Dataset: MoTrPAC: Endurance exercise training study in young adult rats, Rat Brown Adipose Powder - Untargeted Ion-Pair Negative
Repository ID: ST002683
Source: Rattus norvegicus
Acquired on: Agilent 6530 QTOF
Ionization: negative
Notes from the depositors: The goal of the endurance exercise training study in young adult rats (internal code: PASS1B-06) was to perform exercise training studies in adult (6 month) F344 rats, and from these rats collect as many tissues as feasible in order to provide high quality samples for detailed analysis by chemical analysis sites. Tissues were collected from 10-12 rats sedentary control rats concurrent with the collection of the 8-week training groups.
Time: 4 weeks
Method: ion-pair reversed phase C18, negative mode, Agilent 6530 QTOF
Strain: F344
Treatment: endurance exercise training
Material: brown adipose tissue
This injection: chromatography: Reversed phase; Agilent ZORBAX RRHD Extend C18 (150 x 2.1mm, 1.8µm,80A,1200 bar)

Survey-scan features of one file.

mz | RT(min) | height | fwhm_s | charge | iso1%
383.048 | 5.94 | 2.4e3 | 8 | - | -
582.068 | 5.95 | 1.2e4 | 6 | - | -
316.036 | 5.95 | 8.5e3 | 6 | - | -
680.045 | 5.95 | 8.0e3 | 5 | 1 | 17
790.654 | 5.95 | 7.7e3 | 3 | - | -
737.743 | 5.95 | 6.7e3 | 3 | - | -
759.724 | 5.95 | 4.7e3 | 5 | - | -
101.026 | 5.95 | 4.5e3 | 6 | - | -
857.702 | 5.95 | 4.2e3 | 6 | - | -
396.002 | 5.95 | 3.8e3 | 5 | - | -
198.918 | 5.95 | 3.6e3 | 11 | - | -
637.769 | 5.95 | 3.5e3 | 3 | - | -
296.009 | 5.95 | 2.9e3 | 5 | - | -
986.608 | 5.95 | 2.8e3 | 4 | - | -
1017.968 | 5.95 | 2.5e3 | 8 | - | -
406.075 | 5.95 | 2.4e3 | 5 | - | -
722.989 | 5.95 | 2.3e3 | 4 | - | -
586.854 | 5.97 | 8.7e3 | 4 | - | -
544.797 | 5.97 | 5.0e3 | 6 | - | -
642.774 | 5.97 | 3.8e3 | 5 | - | -
512.832 | 5.97 | 3.3e3 | 4 | - | -
196.951 | 5.97 | 2.8e3 | 4 | - | -
242.034 | 5.97 | 2.8e3 | 4 | - | -
618.162 | 5.99 | 7.4e3 | 5 | 1 | 14
446.820 | 5.99 | 7.0e3 | 6 | - | -
510.860 | 5.99 | 4.8e3 | 7 | - | -
716.139 | 5.99 | 4.8e3 | 5 | - | -
448.816 | 5.99 | 3.5e3 | 6 | - | -
285.022 | 5.99 | 3.5e3 | 4 | - | -
590.094 | 5.99 | 3.3e3 | 4 | - | -
546.794 | 5.99 | 2.5e3 | 5 | - | -
642.125 | 5.99 | 2.2e3 | 4 | - | -
510.858 | 6.00 | 4.9e3 | 7 | - | -
762.732 | 6.00 | 4.0e3 | 6 | - | -
836.098 | 6.00 | 2.8e3 | 4 | - | -
860.709 | 6.00 | 2.6e3 | 6 | - | -
322.826 | 6.00 | 2.3e3 | 5 | - | -
320.825 | 6.00 | 2.2e3 | 4 | - | -
216.929 | 6.02 | 9.2e3 | 10 | - | -
428.848 | 6.02 | 7.8e3 | 11 | - | -
